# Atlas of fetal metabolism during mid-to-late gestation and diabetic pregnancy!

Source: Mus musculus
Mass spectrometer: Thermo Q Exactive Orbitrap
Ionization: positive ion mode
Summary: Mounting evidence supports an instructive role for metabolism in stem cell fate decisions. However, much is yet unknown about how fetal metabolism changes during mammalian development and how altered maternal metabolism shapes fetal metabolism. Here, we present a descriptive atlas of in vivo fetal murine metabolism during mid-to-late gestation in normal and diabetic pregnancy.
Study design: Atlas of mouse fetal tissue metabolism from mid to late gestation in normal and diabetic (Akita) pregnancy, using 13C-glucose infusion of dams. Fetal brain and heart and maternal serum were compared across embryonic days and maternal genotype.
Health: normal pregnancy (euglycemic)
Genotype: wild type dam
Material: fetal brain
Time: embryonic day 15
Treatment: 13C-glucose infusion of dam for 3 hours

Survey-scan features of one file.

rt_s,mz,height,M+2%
14,239.1279,5.2e3,-
14,203.9550,3.8e3,-
21,154.9896,2.3e4,-
21,253.1465,4.6e3,-
21,408.3663,4.4e3,-
28,257.0611,5.3e3,-
31,216.1950,5.0e3,-
35,142.0259,5.3e3,-
38,214.9827,4.5e3,-
45,211.0664,5.1e3,-
45,89.0711,3.8e3,-
48,91.0545,5.6e3,-
48,236.0802,5.1e3,-
48,166.0638,4.4e3,-
48,117.0908,4.4e3,-
48,327.0766,4.3e3,-
52,212.0678,1.1e4,-
52,171.1849,1.1e4,-
52,331.1848,5.0e3,-
52,234.1695,5.0e3,-
52,344.0328,4.7e3,-
52,167.0809,4.3e3,-
52,468.3872,4.3e3,-
55,210.1848,5.0e3,-
55,645.1231,4.9e3,-
55,147.1122,4.1e3,-
55,230.1167,4.0e3,-
55,218.1097,3.9e3,-
55,287.2202,3.9e3,-
59,212.0578,4.2e4,-
59,212.0642,2.3e4,-
59,627.1125,5.0e3,-
59,213.1315,4.9e3,-
59,104.0670,4.2e3,-
59,181.1216,4.1e3,-
62,262.1228,5.7e3,-
62,177.0852,4.4e3,-
62,223.1682,4.3e3,-
62,155.0808,4.2e3,-
66,254.1487,4.6e3,-
66,141.0653,4.0e3,-
69,212.1181,1.4e4,-
72,262.9422,4.3e3,-
76,315.1569,1.8e5,-
79,212.0610,8.0e4,-
85,762.5041,2.0e5,-
85,738.5031,1.7e5,-
88,81.6178,2.1e5,-
88,90.1771,1.9e5,-
91,452.3932,2.1e5,-
91,78.6147,2.1e5,-
91,91.2862,1.7e5,-
91,701.5568,1.5e5,-
91,663.4504,1.5e5,-
91,81.7282,1.0e5,-
94,532.3828,2.1e5,-
94,78.3907,2.1e5,-
94,772.5819,2.0e5,-
94,732.3432,2.0e5,-
94,496.4189,1.9e5,-
94,676.4883,1.5e5,-
94,716.5527,1.4e5,-
97,142.1221,2.2e5,-
97,288.2519,2.0e5,-
97,760.3592,1.6e5,-
97,422.3460,1.4e5,-
97,240.2308,1.4e5,-
97,141.1363,1.3e5,-
97,256.3070,1.3e5,-
97,311.3045,1.2e5,-
100,294.2053,2.0e5,-
100,226.2156,2.0e5,-
100,70.0650,1.8e5,-
100,300.2993,1.6e5,-
100,196.1689,1.5e5,-
100,261.2202,1.5e5,-
103,158.1533,2.0e5,-
103,71.0850,1.9e5,-
106,172.1689,2.0e5,-
106,109.1011,2.0e5,-
106,396.3092,2.0e5,-
106,198.1482,1.9e5,-
106,307.2364,1.7e5,-
106,200.1638,1.4e5,-
106,254.2469,1.4e5,-
106,256.1531,1.2e5,-
106,725.5287,1.2e5,-
109,347.2889,1.7e5,-
109,266.2046,1.7e5,-
109,480.3073,1.5e5,-
109,204.0682,1.5e5,-
111,183.1011,1.9e5,-
111,193.1428,1.8e5,-
111,207.1372,1.7e5,-
111,182.1534,1.7e5,-
111,244.1899,1.6e5,-
114,155.1060,2.1e5,-
114,414.3200,1.7e5,-
114,400.2425,1.5e5,-
117,158.1170,2.1e5,-
117,221.1690,2.0e5,-
117,216.1587,1.9e5,-
117,257.1483,8.5e4,-
117,201.1116,8.4e4,-
120,204.1223,2.2e5,-
120,288.2159,2.1e5,-
120,282.1573,1.9e5,-
120,229.1537,1.8e5,-
120,138.1273,1.7e5,-
120,228.1224,1.5e5,-
120,174.1118,1.3e5,-
120,125.0707,1.2e5,-
120,202.1560,1.1e5,-
120,186.1119,1.1e5,-
120,203.1383,9.5e4,-
120,282.2384,9.3e4,-
123,192.0898,2.1e5,-
123,172.1155,2.0e5,-
123,194.1169,1.6e5,-
123,348.3091,1.2e5,-
123,282.3080,8.2e4,-
123,971.6687,6.0e4,-
126,304.2103,1.4e5,-
126,383.2159,7.7e4,-
129,462.2956,1.6e5,-
129,168.1225,1.3e5,-
129,146.1171,1.0e5,-
129,174.0214,4.9e4,-
129,179.0630,3.8e4,-
133,151.0960,1.9e5,-
133,590.3578,1.0e5,-
133,212.1042,7.4e4,-
133,206.0839,5.9e4,-
133,208.1900,4.6e4,-
133,258.1690,4.2e4,-
133,432.2362,4.1e4,-
133,159.1011,4.0e4,-
133,90.0916,3.0e4,-
136,208.1538,1.6e5,-
136,173.1280,1.2e5,-
136,579.3664,8.9e4,-
136,301.1057,5.9e4,-
139,314.1454,7.3e4,-
139,100.0758,7.0e4,-
139,212.0831,6.7e4,-
139,219.1736,4.1e4,-
139,134.0807,3.7e4,-
139,189.1129,3.4e4,-
139,329.0036,3.1e4,-
139,303.1126,3.0e4,-
142,234.1328,1.4e5,-
142,136.0612,1.0e5,-
142,86.0603,9.4e4,-
142,768.5506,6.6e4,-
142,120.0555,4.9e4,-
142,157.0967,2.8e4,-
142,199.1687,2.5e4,-
145,509.1827,9.2e4,-
145,161.0915,4.9e4,-
145,223.1167,4.7e4,-
148,159.1123,6.2e4,-
148,132.1016,3.5e4,-
148,177.1115,3.5e4,-
152,160.0963,1.0e5,-
152,123.0400,9.6e4,-
152,404.3256,7.9e4,-
152,262.0230,7.1e4,-
152,123.0195,6.5e4,-
152,124.0522,5.3e4,-
152,123.0588,5.1e4,-
152,243.0966,4.0e4,-
152,225.1591,2.8e4,-
152,124.0966,2.2e4,-
152,123.0611,2.0e4,-
155,102.0551,6.3e4,-
158,282.2214,7.4e4,-
158,123.0696,6.3e4,-
158,123.0916,5.9e4,-
158,127.0499,4.7e4,-
158,189.1480,2.3e4,-
158,332.3298,2.1e4,-
161,147.0759,4.9e4,-
161,244.1534,4.8e4,-
161,445.1631,4.3e4,-
161,128.9532,2.0e4,-
164,146.0265,1.5e5,24
164,189.1228,5.6e4,-
164,146.0717,4.7e4,-
164,170.0919,4.0e4,-
164,380.0855,3.2e4,-
164,224.1273,1.6e4,-
168,212.1047,6.9e4,-
168,203.1829,4.2e4,-
168,212.1146,3.7e4,-
168,209.0682,3.7e4,-
168,174.0754,3.6e4,-
168,188.0913,3.2e4,-
168,304.2987,2.7e4,-
168,210.0789,2.6e4,-
168,244.2625,2.2e4,-
168,332.1841,2.2e4,-
168,115.0501,1.8e4,-
168,279.1330,1.8e4,-
171,212.0859,8.5e4,-
171,256.0581,2.5e4,-
171,196.0798,2.2e4,-
171,186.1232,1.5e4,-
174,143.0811,2.3e4,-
174,837.5432,1.9e4,-
174,304.2469,1.6e4,-
177,219.1332,9.5e4,-
177,212.0837,8.7e4,-
177,212.0629,8.7e4,-
177,150.0545,6.1e4,-
177,212.0723,3.4e4,-
177,232.1416,3.2e4,-
177,154.0604,2.8e4,-
177,282.2433,2.8e4,-
177,170.0806,2.7e4,-
177,260.1596,2.3e4,-
177,233.1506,2.2e4,-
177,749.5271,2.2e4,-
177,241.1041,2.1e4,-
177,434.3334,1.7e4,-
180,169.0603,5.4e4,-
180,282.4075,3.9e4,-
180,220.1425,1.9e4,-
180,451.1626,1.9e4,-
180,178.0350,1.9e4,-
180,252.0477,1.6e4,-
183,286.1021,8.0e4,-
183,240.1011,5.4e4,-
183,168.1014,4.9e4,-
183,148.1327,3.9e4,-
183,232.1140,3.2e4,-
183,173.0803,2.4e4,-
183,254.1013,2.4e4,-
183,462.1495,2.3e4,-
183,244.1898,2.3e4,-
183,726.5013,1.7e4,-
183,234.1216,1.7e4,-
183,118.1225,1.5e4,-
187,309.3250,1.3e5,-
187,312.1289,8.7e4,-
187,212.1306,8.3e4,-
187,206.0804,7.2e4,-
187,158.0807,7.0e4,-
187,390.2218,4.7e4,-
187,377.1439,3.4e4,-
187,261.0276,3.3e4,-
187,232.0597,3.1e4,-
187,224.0908,2.8e4,-
187,232.1658,2.4e4,-
187,229.0812,2.3e4,-
187,219.0177,2.0e4,-
187,85.0279,1.9e4,-
187,262.1427,1.6e4,-
187,305.0844,1.6e4,-
187,159.0759,1.6e4,-
190,283.1025,1.6e5,-
190,151.0609,8.9e4,-
190,165.0857,6.3e4,-
190,178.0527,4.4e4,-
190,212.1736,3.7e4,-
190,217.0816,3.5e4,-
190,220.1380,3.1e4,-
190,220.1350,3.0e4,-
190,164.0912,2.4e4,-
190,223.1070,1.8e4,-
196,220.1084,1.6e5,-
196,220.1539,1.5e5,-
196,220.0311,1.2e5,-
196,453.1858,1.1e5,-
196,220.0787,9.0e4,-
196,220.1027,4.7e4,-
196,220.0948,3.5e4,-
196,220.0704,3.4e4,-
196,223.1246,1.7e4,-
196,400.3403,1.7e4,-
196,264.1584,1.2e4,-
199,246.1134,1.2e5,-
199,281.2940,1.0e5,-
199,235.0795,6.1e4,-
199,113.0345,5.8e4,-
199,242.0943,2.3e4,-
199,257.1119,2.0e4,-
199,480.2295,1.7e4,-
199,391.9588,1.2e4,-
202,134.0267,1.5e5,-
202,461.2086,1.3e5,-
202,150.1120,1.2e5,-
202,261.1198,4.5e4,-
202,236.0720,3.8e4,-
202,264.0808,3.3e4,-
202,346.0721,2.3e4,-
202,323.0941,2.1e4,-
202,156.9979,2.0e4,-
202,231.1426,1.6e4,-
202,346.1595,1.6e4,-
202,434.0370,1.6e4,-
202,238.1792,1.4e4,-
202,246.1518,1.4e4,-
202,217.1792,1.3e4,-
202,372.0763,1.1e4,-
206,258.0728,1.5e5,-
206,220.1284,9.4e4,-
206,220.2051,9.3e4,-
206,324.0901,8.0e4,-
206,212.0146,5.7e4,-
206,479.1899,5.7e4,-
206,220.1315,4.0e4,-
206,220.1630,3.5e4,-
206,454.1891,2.2e4,-
206,256.1170,2.1e4,-
206,271.1130,2.0e4,-
206,265.1747,1.4e4,-
206,251.0767,1.3e4,-
209,268.0975,2.0e4,-
209,194.1380,1.8e4,-
209,269.0998,1.6e4,-
209,305.1231,1.4e4,-
209,405.1978,1.3e4,-
209,317.1529,1.1e4,-
212,220.0823,1.5e5,-
212,220.1060,1.4e5,-
212,184.0962,1.0e5,-
212,245.0944,5.0e4,-
212,342.2007,4.3e4,-
212,245.1171,3.1e4,-
212,98.0232,2.7e4,-
212,256.1297,1.9e4,-
212,274.1638,1.6e4,-
212,469.1944,1.5e4,-
212,212.1483,1.5e4,-
212,151.0861,1.3e4,-
215,114.0549,1.7e5,-
215,220.0285,9.2e4,-
215,90.0553,7.8e4,-
215,182.0555,5.8e4,-
215,242.1119,5.5e4,-
215,169.0854,2.8e4,-
215,182.0475,2.7e4,-
215,314.0903,2.5e4,-
215,213.1590,1.8e4,-
215,427.1534,1.8e4,-
215,446.0685,1.7e4,-
215,214.0681,1.6e4,-
215,384.2195,1.3e4,-
218,276.1794,1.6e5,-
218,192.0860,1.3e5,9
218,245.1486,1.1e5,-
218,135.0752,4.6e4,-
218,248.1688,4.4e4,-
218,211.9956,4.0e4,-
218,213.0516,3.5e4,-
218,234.9814,2.8e4,-
218,270.1800,1.2e4,-
218,178.9857,1.0e4,-
222,168.0319,2.0e5,13
222,146.0807,1.5e5,15
222,171.0758,8.9e4,-
222,195.0960,4.8e4,-
222,190.0138,4.4e4,-
222,185.0586,3.8e4,-
222,126.0217,3.1e4,-
222,208.0633,2.7e4,-
222,200.0912,2.5e4,-
222,137.0585,2.5e4,-
222,355.1710,2.1e4,-
222,271.0914,2.1e4,-
222,236.1119,1.9e4,-
222,136.0440,1.5e4,-
222,243.1365,1.3e4,-
222,156.0649,1.3e4,-
225,215.1383,1.0e5,-
225,220.1502,9.3e4,-
225,258.1691,4.8e4,-
225,186.0754,4.1e4,-
225,235.1167,3.8e4,-
225,401.1007,3.3e4,-
225,212.1359,2.6e4,-
225,423.0823,2.2e4,-
225,302.3041,1.5e4,-
225,416.0263,1.3e4,-
225,124.0391,1.2e4,-
225,279.1005,1.1e4,-
225,200.1641,1.1e4,-
228,144.0651,2.0e5,-
228,212.0904,1.9e5,-
228,220.1442,1.4e5,-
228,333.1755,7.3e4,-
228,252.1431,5.9e4,-
228,246.1438,2.2e4,-
228,210.1332,2.2e4,-
228,246.0967,1.6e4,-
228,271.2732,1.4e4,-
231,325.1525,8.9e4,-
231,192.0682,7.9e4,-
231,120.0654,7.8e4,-
231,413.1219,7.1e4,-
